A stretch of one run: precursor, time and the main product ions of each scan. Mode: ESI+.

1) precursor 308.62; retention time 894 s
165.973 100
290.120 66
120.086 36
291.258 34
260.742 20
285.242 11
149.086 11
121.049 9
151.035 9
233.741 8
235.283 8
294.066 7
237.197 6
243.988 6
246.148 6
265.984 6
202.136 5
117.121 4
134.006 3
249.083 3
263.182 3

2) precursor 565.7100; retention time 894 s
465.851 100
486.003 95
466.880 44
519.717 38
419.475 30
556.301 29
425.122 27
529.132 27
504.890 27
351.393 24
555.513 23
448.871 21
548.395 21
487.061 19
547.253 19
420.342 18
369.737 17
451.135 16
422.204 15
530.035 14
452.544 12
352.166 12
484.683 11
390.802 11
518.174 11
437.774 8
308.111 8
399.731 8
353.056 8
449.946 7
490.412 6
472.703 5
507.007 5
335.871 4
350.661 4
434.808 3

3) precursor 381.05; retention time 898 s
362.951 100
255.104 36
284.056 35
305.087 35
266.047 34
365.028 27
187.901 23
200.925 19
266.768 18
283.214 18
345.269 15
363.680 15
361.864 13
288.990 13
324.968 13
175.214 13
310.034 13
263.323 10
291.855 10
192.192 10
331.163 10
241.191 9
330.323 9
135.045 9
151.033 9
208.816 8
276.916 8
170.148 8
262.145 7
220.968 7
146.144 6
278.161 6
194.995 6
250.305 6
349.400 5
139.050 5

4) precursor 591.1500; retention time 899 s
350.708 100
526.365 75
351.316 57
334.184 32
387.903 26
554.052 23
204.039 22
525.624 20
524.138 14
527.293 14
555.010 12
383.057 11
572.315 7
571.404 5
384.094 4
241.078 4
532.083 3
536.041 3
510.195 3
355.277 2
573.194 2

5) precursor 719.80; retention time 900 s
701.172 100
686.921 42
620.238 40
702.363 22
647.118 17
675.688 17
340.343 17
434.270 16
659.265 15
420.216 15
385.280 15
551.592 14
569.117 13
683.334 12
232.262 12
578.324 10
500.055 10
410.447 10
610.381 10
671.977 9
557.653 9
550.266 9
443.750 8
435.253 8
554.904 8
656.669 8
389.408 8
376.460 7
579.234 7
436.756 7
674.754 7
440.750 6
519.395 5
594.336 3
379.256 3
552.418 3

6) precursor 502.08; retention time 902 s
483.094 100
303.697 100
484.508 91
345.055 85
286.066 67
470.158 57
286.786 57
488.425 53
404.395 53
469.518 52
419.473 46
298.317 33
437.524 31
345.863 29
389.997 27
292.303 22
455.340 20
335.315 20
365.847 18
381.095 18
473.141 17
418.437 16
487.549 15
432.248 14
457.427 13
464.454 13
483.872 13
285.040 13
395.792 13
403.333 12
236.927 11
373.148 10
434.097 9
393.143 9
387.368 9
467.833 8

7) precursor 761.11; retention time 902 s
743.213 100
723.957 89
624.706 48
488.287 46
725.304 41
560.240 41
715.708 40
741.986 36
556.851 35
731.436 33
504.998 26
688.527 26
359.763 24
732.431 24
629.022 24
559.203 23
373.214 21
549.240 21
444.308 21
607.871 18
623.787 17
692.897 17
547.310 16
660.568 16
729.683 16
594.930 15
592.617 15
714.847 15
490.561 14
555.461 14
663.292 14
556.136 12
502.277 12
561.599 11
638.994 11
558.091 11

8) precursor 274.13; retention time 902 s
228.013 100
238.108 33
232.139 26
258.958 25
212.137 24
174.037 15
169.974 15
158.164 13
230.045 12
236.131 11
185.142 10
99.980 10
204.222 9
159.153 8
171.170 8
122.036 8
124.029 7
108.071 7
206.962 6
214.088 6
252.876 4
119.047 3
202.928 3
205.082 3
176.070 2
206.186 2

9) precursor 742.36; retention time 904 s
724.363 100
621.413 48
421.122 43
680.371 30
723.665 15
655.289 15
620.713 11
593.454 10
639.330 8
542.157 7
380.350 6
397.285 5
352.289 3
524.207 3
637.215 3
603.115 2

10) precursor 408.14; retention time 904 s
390.256 100
375.709 85
389.395 64
376.447 62
225.063 31
153.000 23
303.298 22
201.085 22
391.363 21
309.907 20
370.196 19
140.001 19
197.062 13
372.303 13
364.050 12
399.279 12
253.938 11
349.074 11
200.017 9
138.048 9
169.076 9
304.305 8
370.891 8
163.209 8
220.843 8
171.188 7
254.955 7
392.171 7
311.196 7
166.954 6
276.183 6
135.134 6
345.331 6
267.180 6
241.997 5
151.177 5

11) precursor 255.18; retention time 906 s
205.174 100
149.159 54
95.099 14
135.154 9
123.155 9
81.074 5
236.869 4
227.101 3
91.084 2

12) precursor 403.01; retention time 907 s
386.220 100
340.286 64
370.096 52
191.221 48
170.199 43
385.075 38
341.051 25
383.969 23
371.044 22
373.179 21
171.215 17
192.202 17
240.946 17
282.169 11
247.935 11
371.906 10
281.284 10
363.663 9
393.171 8
240.105 8
353.176 8
187.975 8
336.215 8
387.675 7
365.377 6
271.112 6
305.918 6
234.980 5
138.049 5
291.686 5
360.237 5

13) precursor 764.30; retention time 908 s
621.269 100
564.203 68
672.837 35
745.022 34
661.500 28
691.089 28
726.723 25
286.127 24
620.652 20
746.249 19
708.598 18
421.041 17
709.296 14
664.399 13
730.315 11
654.847 10
727.436 9
546.374 8
563.426 6
744.330 6
690.138 6
500.246 5
660.876 5
654.161 5
671.636 5
636.665 5
637.355 5
521.963 4
677.139 4
364.162 4
243.057 4
619.206 3
464.484 3
670.648 3
653.018 2
689.084 2

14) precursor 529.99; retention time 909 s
375.053 100
374.434 28
346.900 24

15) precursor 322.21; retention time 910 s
135.117 100
151.010 30
290.268 14
169.076 9
166.909 7
166.004 3
141.057 3
153.178 2

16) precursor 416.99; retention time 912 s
399.305 100
410.762 77
398.415 44
302.070 35
388.443 35
273.982 34
318.999 29
337.957 27
303.782 27
339.950 24
301.369 23
296.911 23
385.317 22
363.181 21
381.042 21
270.322 20
407.430 19
302.864 19
339.308 17
373.121 17
371.364 16
359.217 15
383.775 14
379.240 14
292.995 13
344.152 12
324.357 11
288.033 11
329.104 11
369.167 11
396.698 10
332.119 10
212.046 10
347.276 10
353.966 9
177.073 7

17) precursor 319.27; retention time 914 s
288.122 100
301.124 21
191.093 10
167.048 8
260.200 7
180.098 7
270.293 4
190.242 3
205.982 3
139.166 2

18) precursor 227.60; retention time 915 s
158.912 100
185.227 73
209.199 68
181.205 56
88.081 42
177.226 39
198.129 20
91.032 19
143.158 15
195.065 13
131.047 12
109.120 11
211.905 10
191.193 10
69.965 10
123.110 8
169.943 6
71.102 4
170.862 4
134.988 3
68.964 3

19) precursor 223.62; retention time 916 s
205.243 100
167.207 74
181.131 71
154.029 55
208.088 50
153.186 43
165.109 25
124.999 25
133.095 23
195.150 20
179.915 14
194.004 12
168.151 11
120.925 11
97.088 10
117.056 10
178.006 7
221.067 7
110.851 5
155.054 5
98.886 5
106.107 5
174.902 3
197.013 3

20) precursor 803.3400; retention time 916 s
770.349 100
561.979 65
769.709 25
561.039 24
771.449 9
376.847 6
375.881 5
560.260 5
375.123 2
563.027 2

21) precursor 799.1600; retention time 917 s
767.407 100
558.824 62
766.693 15
373.742 10
496.072 3
374.362 3
356.248 3
661.065 2

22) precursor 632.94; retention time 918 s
597.070 100
594.997 69
595.999 45
568.007 11
549.450 10
569.367 9
494.398 7
615.290 7
560.482 7
492.907 6
603.797 4
593.770 4
245.762 4
527.298 4
222.156 3
467.162 3
487.583 3
617.664 3
572.955 3
412.985 2
366.747 2
574.224 2
585.272 2

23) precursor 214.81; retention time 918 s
200.236 100
197.188 57
195.949 31
200.839 28
189.221 18
123.112 16
173.156 15
145.181 15
146.179 15
186.085 13
187.082 12
184.913 11
143.099 5
69.086 4

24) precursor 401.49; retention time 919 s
189.993 100
385.214 51
170.082 49
369.285 20
372.023 19
384.471 15
138.098 9
207.170 8
188.104 7
187.105 6
298.270 6
162.072 5
281.201 5
186.049 4
136.116 4
392.409 3
204.964 3
391.780 2
386.687 2

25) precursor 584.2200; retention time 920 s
519.348 100
518.497 37
520.441 13

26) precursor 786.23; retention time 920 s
753.269 100
558.949 76
373.664 14
754.456 7
558.225 6
560.106 4

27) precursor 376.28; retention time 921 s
344.297 100
171.130 31
205.111 28
137.107 9
211.101 9
263.118 8
169.103 7
245.135 7
143.082 7
318.288 6
140.117 5
236.984 5
179.049 5
221.067 4
229.163 4
162.854 4
185.075 4
141.142 4
183.067 3
131.072 3
139.111 3
358.317 3
116.982 3
187.080 3
286.115 3
159.098 3
149.006 3
165.067 2
151.109 2
189.189 2

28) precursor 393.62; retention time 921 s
188.030 100
377.075 79
361.034 75
170.038 68
204.903 58
361.705 18
266.226 15
138.106 15
227.023 13
362.837 12
357.435 11
158.129 11
356.701 11
290.839 10
374.969 9
372.130 8
279.992 7
172.914 7
199.129 7
353.389 7
377.859 6
188.905 6
385.126 6
227.940 5
275.201 5
206.020 5
379.086 5
339.303 4
383.837 4
325.206 4
335.349 4
390.753 3
198.101 3

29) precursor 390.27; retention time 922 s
135.157 100
151.047 81
290.199 56
308.315 31
146.179 26
117.063 16
169.049 15
365.782 13
206.219 13
136.927 11
188.200 11
186.009 11
372.207 10
357.883 10
207.175 9
151.968 9
354.201 8
123.064 7
201.963 7
225.226 6
311.849 6
222.027 6
345.270 5
130.168 5
306.380 5
154.897 4
232.292 4
142.036 4
199.026 4
339.369 4
157.193 3
153.041 3
238.047 3
173.010 3
170.964 3
158.987 3

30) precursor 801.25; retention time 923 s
769.333 100
768.432 56
561.113 43
560.114 26
559.036 13
375.981 6

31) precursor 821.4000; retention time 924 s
749.352 100
690.355 56
750.419 20
748.461 17
549.202 16
691.538 9
789.266 9
581.013 9
763.378 8
699.345 8
708.313 6
561.232 6
764.436 6
715.207 5
736.549 5
706.277 4
716.149 4
671.302 4
762.396 4
550.250 3
704.124 3
480.282 3
790.532 3
689.548 2
581.670 2
707.376 2
709.281 2
582.429 2

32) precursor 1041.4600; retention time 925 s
997.288 100
1023.315 74
910.188 69
953.178 51
866.345 33
737.393 21
1022.707 21
719.261 18
928.315 16
688.229 15
978.933 13
771.161 12
979.585 11
892.083 11
822.140 10
587.090 10
996.598 9
927.576 8
736.701 8
865.600 8
1005.476 8
909.462 7
675.208 7
1013.269 7
883.993 6
691.430 5
693.150 5
848.194 5
935.317 5
589.315 4
778.511 4
572.125 4
995.651 4
701.204 3
459.189 3
840.168 3

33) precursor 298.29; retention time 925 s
135.002 100
150.973 26
93.018 14
266.127 10
91.006 8
166.903 8
169.058 7
107.038 5
166.160 4
117.113 4
156.127 4
96.977 2
141.111 2

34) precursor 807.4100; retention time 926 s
749.466 100
690.331 61
748.806 32
750.420 29
549.173 20
775.299 18
581.468 17
547.399 14
685.234 12
701.386 12
691.418 9
722.487 7
550.283 6
707.834 5
762.610 5
734.434 4
548.407 4
580.672 4
480.204 4
708.636 3
721.859 3
723.517 3
706.438 3
546.319 3
735.470 3
489.180 3
764.323 2
709.571 2
473.734 2
704.171 2
545.300 2

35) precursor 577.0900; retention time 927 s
351.126 100
374.020 17
204.040 16
334.190 14
512.206 5
226.836 4
373.106 3

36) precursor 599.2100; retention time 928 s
534.407 100
453.782 12
541.241 11
533.733 10
368.306 9
396.206 5
520.482 4
525.590 4
540.469 3
482.198 3
535.832 3
556.326 2
580.046 2
555.445 2

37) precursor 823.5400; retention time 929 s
751.328 100
750.409 80
749.365 63
692.404 56
561.325 51
691.358 31
690.371 30
699.382 26
715.214 23
752.463 22
583.306 14
791.408 14
765.330 13
716.062 13
700.407 13
562.469 13
693.427 12
790.415 11
549.416 10
748.073 9
551.236 9
738.174 8
581.195 8
764.475 8
658.178 8
550.481 7
766.326 7
710.359 7
709.489 7
582.342 7
708.484 6
503.137 6
789.403 6
730.137 5
707.142 5
560.063 5

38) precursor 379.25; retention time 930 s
361.043 100
297.147 24
282.079 18
360.334 17
346.729 9
263.910 9
266.181 5

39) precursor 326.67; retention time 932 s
233.069 100
308.318 80
228.157 75
278.308 63
142.861 61
299.040 57
280.283 57
188.191 56
287.207 49
204.136 48
177.989 46
213.238 45
267.289 43
150.171 38
210.813 38
205.037 35
170.207 31
171.122 29
181.071 28
183.036 27
135.005 21
140.153 20
153.144 19
137.025 18
312.268 18
295.189 12

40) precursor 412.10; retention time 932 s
376.159 100
375.411 21
393.966 13
280.778 10
349.389 9
266.204 6
270.842 6
339.125 4
380.227 4
356.158 4
379.340 4
316.224 3
368.173 3
395.195 3
362.764 3
330.328 3
280.124 3
383.240 3
141.923 3
297.133 2
320.280 2

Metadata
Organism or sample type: Hyalidium penicilliforme
Instrument: LTQ Advantage Max spectrometer
Study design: Cyanobacterial strains identified as Hyalidium penicilliforme were profiled by mass spectrometry, apparently for molecular networking.
This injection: method: LTQ Advantage Max
Title: Cyanobacteria, Hyalidium penicilliforme
